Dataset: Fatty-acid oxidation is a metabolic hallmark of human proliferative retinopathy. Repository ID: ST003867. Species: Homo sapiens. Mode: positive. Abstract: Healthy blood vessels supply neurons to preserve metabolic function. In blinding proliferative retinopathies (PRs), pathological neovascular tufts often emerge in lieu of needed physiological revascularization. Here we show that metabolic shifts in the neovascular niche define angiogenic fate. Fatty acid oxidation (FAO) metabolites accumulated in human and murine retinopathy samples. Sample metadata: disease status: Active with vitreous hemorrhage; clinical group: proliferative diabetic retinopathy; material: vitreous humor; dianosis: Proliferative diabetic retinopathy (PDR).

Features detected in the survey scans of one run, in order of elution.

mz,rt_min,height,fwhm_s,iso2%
383.279,1.79,1.2e5,5,-
686.265,1.79,1.2e5,2,-
214.084,1.79,1.1e5,20,-
291.268,1.79,1.1e5,5,-
200.972,1.79,1.1e5,10,-
300.202,1.79,1.1e5,87,-
317.196,1.80,1.5e6,4,-
341.196,1.80,6.4e5,12,-
614.244,1.80,5.6e5,4,-
251.200,1.80,5.0e5,13,-
502.264,1.80,4.5e5,6,-
362.217,1.80,4.3e5,9,-
270.279,1.80,3.9e5,4,-
225.185,1.80,3.8e5,14,-
269.211,1.80,3.5e5,9,-
361.237,1.80,2.9e5,8,-
315.195,1.80,2.9e5,4,-
113.079,1.80,2.9e5,4,-
597.217,1.80,2.4e5,4,-
339.253,1.80,2.0e5,8,-
225.091,1.80,2.0e5,3,-
177.164,1.80,1.9e5,14,-
269.226,1.80,1.8e5,4,-
353.269,1.80,1.7e5,6,-
355.248,1.80,1.7e5,5,-
325.274,1.80,1.5e5,7,-
335.220,1.80,1.5e5,7,-
320.243,1.80,1.5e5,2,-
319.227,1.80,1.4e5,8,-
351.253,1.80,1.4e5,6,-
453.417,1.80,1.3e5,3,-
275.237,1.80,1.1e5,3,-
473.251,1.81,1.3e6,6,-
457.277,1.81,1.2e6,6,-
227.200,1.81,1.1e6,5,-
313.237,1.81,6.6e5,5,-
330.264,1.81,5.4e5,4,-
480.353,1.81,4.8e5,4,-
324.196,1.81,4.7e5,4,-
194.117,1.81,4.1e5,4,-
283.079,1.81,3.8e5,4,-
165.164,1.81,2.6e5,9,-
289.216,1.81,2.5e5,6,-
507.199,1.81,2.4e5,3,-
492.223,1.81,2.1e5,3,-
325.237,1.81,2.1e5,8,-
189.164,1.81,1.7e5,12,-
321.242,1.81,1.5e5,9,-
299.222,1.81,1.4e5,9,-
337.237,1.81,1.4e5,5,-
371.358,1.81,1.2e5,3,-
286.238,1.81,1.1e5,3,-
259.206,1.81,1.0e5,4,-
180.102,1.82,6.1e5,4,-
213.185,1.82,4.8e5,6,-
265.216,1.82,3.7e5,8,-
281.211,1.82,3.2e5,6,-
346.222,1.82,2.1e5,8,-
341.232,1.82,2.0e5,5,-
307.227,1.82,1.5e5,7,-
492.280,1.82,1.2e5,8,-
301.216,1.82,1.0e5,7,-
267.195,1.83,1.1e6,6,-
322.180,1.83,1.1e6,4,-
219.195,1.83,8.6e5,4,-
325.107,1.83,6.6e5,5,-
191.179,1.83,3.6e5,9,-
221.190,1.83,3.4e5,8,-
311.222,1.83,3.1e5,8,-
285.206,1.83,2.9e5,6,-
327.216,1.83,2.5e5,6,-
408.223,1.83,2.5e5,6,-
115.039,1.83,2.2e5,5,-
553.187,1.83,2.1e5,6,-
257.175,1.83,2.1e5,6,-
205.195,1.83,1.6e5,9,-
420.259,1.83,1.4e5,9,-
369.227,1.83,1.3e5,5,-
247.206,1.83,1.1e5,4,-
297.076,1.83,1.1e5,2,-
478.205,1.84,7.4e5,4,-
263.082,1.84,5.8e5,4,-
235.169,1.84,5.0e5,12,-
255.195,1.84,4.8e5,6,-
209.190,1.84,4.7e5,7,-
449.149,1.84,4.6e5,4,-
568.428,1.84,4.2e5,4,-
353.123,1.84,3.2e5,4,-
241.180,1.84,3.0e5,6,-
283.190,1.84,2.9e5,7,-
293.211,1.84,2.2e5,11,-
284.141,1.84,2.2e5,3,-
263.201,1.84,2.1e5,9,-
332.207,1.84,2.0e5,6,-
393.115,1.84,1.7e5,2,-
316.212,1.84,1.6e5,8,-
432.259,1.84,1.5e5,9,-
166.086,1.84,1.5e5,3,-
238.188,1.84,1.4e5,5,-
402.248,1.84,1.3e5,8,-
272.114,1.84,1.3e5,3,-
275.201,1.84,1.3e5,5,-
343.211,1.84,1.3e5,7,-
476.285,1.84,1.3e5,7,-
294.155,1.84,1.2e5,3,-
169.159,1.84,1.0e5,4,-
446.275,1.84,9.3e4,6,-
334.186,1.85,1.4e6,5,-
299.113,1.85,7.6e5,3,-
388.160,1.85,7.4e5,3,-
227.091,1.85,7.0e5,5,-
327.008,1.85,5.0e5,4,-
151.148,1.85,3.7e5,12,-
371.134,1.85,3.7e5,4,-
207.174,1.85,3.6e5,12,-
302.196,1.85,3.4e5,6,-
285.170,1.85,2.7e5,9,-
265.180,1.85,2.7e5,14,-
360.202,1.85,2.5e5,7,-
448.254,1.85,2.4e5,8,-
319.073,1.85,2.2e5,3,-
297.206,1.85,1.9e5,7,-
323.222,1.85,1.8e5,5,-
279.196,1.85,1.7e5,8,-
436.254,1.85,1.6e5,8,-
313.201,1.85,1.3e5,6,-
367.248,1.85,1.3e5,5,-
381.227,1.85,1.3e5,4,-
147.080,1.85,1.3e5,10,-
450.233,1.85,1.1e5,10,-
253.180,1.85,8.8e5,8,-
413.305,1.85,7.5e5,3,-
223.169,1.85,6.7e5,8,-
219.174,1.85,6.7e5,7,-
271.190,1.85,4.9e5,4,-
329.005,1.85,4.7e5,4,-
221.153,1.85,3.4e5,15,-
197.153,1.85,3.2e5,10,-
418.243,1.85,2.9e5,6,-
376.233,1.85,2.8e5,10,-
309.206,1.85,2.8e5,8,-
390.212,1.85,2.7e5,12,-
376.196,1.85,2.5e5,8,-
251.000,1.85,2.4e5,4,-
141.127,1.85,2.2e5,9,-
331.002,1.85,2.1e5,3,-
178.035,1.85,2.0e5,4,-
330.191,1.85,1.9e5,6,-
263.164,1.85,1.7e5,9,-
258.134,1.85,1.6e5,6,-
404.264,1.85,1.5e5,3,-
286.098,1.85,1.3e5,7,-
299.201,1.85,1.2e5,4,-
302.233,1.85,1.2e5,5,-
374.181,1.85,1.2e5,4,-
288.217,1.85,1.2e5,3,-
304.212,1.85,1.2e5,5,-
203.143,1.85,1.2e5,8,-
490.264,1.85,1.1e5,5,-
99.044,1.86,1.1e6,8,-
123.117,1.86,1.1e6,12,-
301.165,1.86,4.3e5,6,-
630.618,1.86,3.9e5,4,-
304.175,1.86,3.7e5,8,-
299.185,1.86,3.5e5,5,-
265.104,1.86,3.4e5,4,-
281.175,1.86,3.4e5,9,-
153.127,1.86,3.3e5,14,-
288.180,1.86,3.0e5,5,-
295.190,1.86,2.8e5,11,-
113.096,1.86,2.7e5,14,-
243.159,1.86,2.6e5,5,-
167.143,1.86,2.5e5,8,-
322.186,1.86,2.2e5,6,-
360.238,1.86,2.0e5,7,-
388.233,1.86,1.9e5,5,-
306.191,1.86,1.9e5,4,-
185.154,1.86,1.8e5,15,-
344.243,1.86,1.7e5,6,-
288.144,1.86,1.7e5,5,-
88.021,1.86,1.5e5,3,-
367.211,1.86,1.5e5,8,-
94.065,1.86,1.4e5,4,-
385.222,1.86,1.3e5,6,-
402.212,1.86,1.3e5,5,-
353.232,1.86,1.2e5,7,-
343.175,1.86,1.2e5,5,-
187.148,1.86,1.1e5,5,-
416.264,1.86,9.9e4,3,-
261.185,1.86,9.7e4,6,-
174.149,1.87,1.2e6,3,-
87.044,1.87,8.5e5,4,-
205.143,1.87,6.5e5,4,-
213.148,1.87,5.2e5,6,-
239.164,1.87,5.1e5,7,-
311.185,1.87,2.9e5,9,-
302.160,1.87,2.7e5,6,-
229.107,1.87,2.7e5,6,-
205.159,1.87,2.6e5,8,-
648.629,1.87,2.3e5,3,-
258.170,1.87,2.1e5,4,-
434.238,1.87,2.0e5,6,-
246.134,1.87,1.9e5,4,-
315.144,1.87,1.9e5,12,-
525.197,1.87,1.9e5,7,-
406.207,1.87,1.7e5,8,-
82.989,1.87,1.6e5,3,-
362.181,1.87,1.5e5,6,-
159.065,1.87,1.5e5,4,-
300.181,1.87,1.5e5,6,-
230.175,1.87,1.4e5,4,-
329.196,1.87,1.4e5,7,-
344.170,1.87,1.2e5,3,-
383.243,1.87,1.0e5,3,-
111.044,1.88,6.0e5,13,-
140.011,1.88,3.9e5,4,-
271.154,1.88,3.5e5,7,-
189.148,1.88,2.9e5,3,-
325.201,1.88,2.8e5,10,-
380.228,1.88,2.1e5,5,-
327.180,1.88,2.0e5,7,-
358.222,1.88,1.7e5,6,-
344.207,1.88,1.4e5,6,-
315.180,1.88,1.4e5,4,-
276.181,1.88,1.3e5,7,-
355.211,1.88,1.3e5,4,-
420.223,1.88,1.2e5,4,-
256.154,1.88,1.2e5,2,-
520.275,1.88,1.0e5,4,-
155.070,1.89,1.4e6,4,-
157.086,1.89,1.1e6,7,-
195.138,1.89,1.1e6,6,-
89.060,1.89,8.4e5,3,-
107.070,1.89,8.3e5,5,-
336.238,1.89,5.4e5,3,-
332.170,1.89,5.0e5,5,-
392.228,1.89,4.6e5,10,-
276.144,1.89,4.0e5,4,-
261.242,1.89,3.4e5,4,-
374.217,1.89,3.3e5,7,-
241.107,1.89,3.1e5,4,-
346.186,1.89,2.4e5,7,-
348.202,1.89,2.2e5,7,-
404.228,1.89,2.1e5,7,-
329.136,1.89,1.9e5,2,-
357.191,1.89,1.8e5,8,-
339.180,1.89,1.7e5,5,-
137.060,1.89,1.7e5,10,-
348.165,1.89,1.6e5,7,-
259.154,1.89,1.5e5,3,-
353.196,1.89,1.3e5,2,-
262.128,1.89,1.2e5,3,-
101.096,1.89,1.2e5,3,-
259.118,1.89,1.1e5,4,-
290.196,1.89,1.0e5,3,-
229.143,1.90,3.8e5,8,-
320.170,1.90,3.4e5,6,-
215.128,1.90,3.3e5,6,-
244.154,1.90,2.6e5,4,-
262.165,1.90,2.4e5,4,-
316.175,1.90,2.3e5,8,-
125.090,1.90,1.2e5,10,-
112.084,1.90,1.2e5,7,-
146.980,1.90,1.0e5,5,-
274.165,1.91,1.0e6,4,-
133.065,1.91,4.6e5,2,-
257.138,1.91,4.1e5,8,-
272.149,1.91,4.0e5,4,-
319.284,1.91,2.4e5,3,-
274.128,1.91,2.4e5,5,-
191.107,1.91,2.0e5,7,-
548.540,1.91,2.0e5,3,-
546.524,1.91,2.0e5,2,-
352.196,1.91,1.3e5,6,-
520.509,1.92,4.8e5,3,-
354.285,1.92,2.5e5,2,-
538.519,1.92,2.3e5,3,-
246.170,1.92,2.1e5,4,-
355.284,1.92,1.8e5,4,-
160.023,1.92,1.4e5,4,-
176.107,1.92,1.3e5,3,-
105.033,1.92,1.1e5,8,-
303.289,1.92,1.1e5,2,-
289.274,1.92,4.6e5,5,-
91.054,1.92,3.9e5,6,-
416.226,1.92,3.7e5,5,-
312.159,1.92,2.1e5,5,-
85.028,1.92,1.9e5,8,-
132.081,1.92,1.5e5,3,-
170.027,1.92,1.5e5,5,-
189.164,1.92,1.4e5,6,-
108.058,1.92,1.4e5,3,-
217.122,1.92,1.3e5,4,-
381.189,1.92,1.2e5,5,-
133.065,1.93,1.5e6,2,-
212.020,1.93,1.5e6,4,9
239.128,1.93,9.1e5,6,-
103.801,1.93,8.2e5,4,-
312.326,1.93,4.9e5,4,-
127.039,1.93,4.0e5,4,-
416.175,1.93,4.0e5,4,-
278.160,1.93,3.6e5,6,-
446.254,1.93,3.0e5,4,-
414.255,1.93,2.6e5,4,-
464.249,1.93,2.6e5,8,-
104.052,1.93,2.6e5,4,-
203.107,1.93,2.5e5,3,-
488.300,1.93,2.1e5,5,-
366.373,1.93,1.7e5,3,-
415.437,1.93,1.4e5,3,-
145.049,1.93,1.4e5,7,-
147.065,1.94,1.1e6,4,-
129.054,1.94,7.7e5,4,-
340.357,1.94,6.4e5,4,-
275.258,1.94,6.1e5,4,-
279.123,1.94,5.9e5,4,-
260.149,1.94,5.2e5,7,-
277.107,1.94,4.5e5,4,-
117.070,1.94,3.6e5,4,-
299.149,1.94,3.6e5,15,-
105.070,1.94,3.3e5,6,-
263.128,1.94,3.1e5,5,-
255.215,1.94,1.6e5,4,-
414.982,1.94,1.5e5,3,-
272.222,1.95,3.6e5,5,-
145.101,1.95,2.0e5,7,-
204.123,1.95,1.8e5,3,-
375.201,1.95,1.8e5,5,-
164.107,1.95,1.4e5,3,-
192.102,1.95,1.2e5,2,-
149.132,1.96,4.6e5,5,-
245.175,1.96,4.1e5,4,-
128.107,1.96,4.0e5,4,-
320.207,1.96,3.2e5,5,-
131.085,1.96,2.6e5,5,-
321.315,1.96,2.3e5,3,-
267.207,1.96,1.6e5,3,-
200.201,1.96,1.4e5,4,-
175.148,1.97,1.2e6,4,-
163.148,1.97,1.1e6,4,-
227.164,1.97,9.0e5,4,-
181.159,1.97,7.3e5,4,-
254.211,1.97,6.7e5,5,-
256.227,1.97,5.5e5,5,-
431.384,1.97,4.9e5,4,-
450.270,1.97,4.7e5,4,-
224.164,1.97,4.3e5,4,-
368.316,1.97,3.5e5,8,-
273.133,1.97,3.4e5,5,-
229.180,1.97,2.3e5,4,-
508.311,1.97,2.0e5,4,-
424.282,1.97,1.5e5,2,-
367.202,1.97,1.5e5,3,-
219.195,1.97,1.4e5,4,-
305.269,1.97,1.4e5,3,-
162.128,1.97,1.3e5,4,-
203.179,1.97,1.3e5,4,-
237.185,1.98,9.4e5,5,-
218.117,1.98,8.2e5,6,-
247.227,1.98,7.8e5,3,-
408.309,1.98,5.1e5,3,-
170.154,1.98,4.7e5,4,-
252.144,1.98,3.9e5,4,-
242.175,1.98,3.6e5,4,-
381.217,1.98,3.4e5,5,-
332.207,1.98,2.9e5,3,-
359.206,1.98,2.0e5,11,-
266.211,1.98,2.0e5,2,-
250.178,1.98,1.8e5,4,-
79.021,1.98,1.7e5,5,-
380.228,1.98,1.4e5,2,-
206.154,1.98,1.3e5,3,-
422.238,1.98,1.0e5,4,-
284.295,1.99,1.4e6,5,-
401.337,1.99,8.3e5,3,-
234.134,1.99,4.1e5,4,-
190.122,1.99,2.9e5,6,-
310.310,1.99,2.5e5,3,-
355.295,1.99,2.2e5,3,-
589.302,1.99,2.1e5,3,-
71.049,1.99,1.7e5,2,-
201.164,1.99,1.5e5,4,-
245.102,1.99,1.2e5,7,-
336.202,1.99,9.3e5,6,-
591.317,1.99,8.1e5,4,-
279.019,1.99,7.5e5,3,-
329.157,1.99,3.6e5,3,-
282.279,1.99,3.1e5,3,-
361.331,1.99,2.6e5,2,-
352.233,1.99,2.3e5,4,-
233.211,1.99,2.1e5,3,-
300.147,1.99,2.0e5,4,-
315.180,1.99,2.0e5,4,-
324.202,1.99,1.9e5,2,-
86.060,1.99,1.4e5,6,-
292.175,2.00,4.5e5,4,-
390.313,2.00,2.2e5,3,-
301.155,2.00,2.0e5,7,-
378.358,2.00,1.6e5,3,-
421.303,2.00,1.6e5,2,-
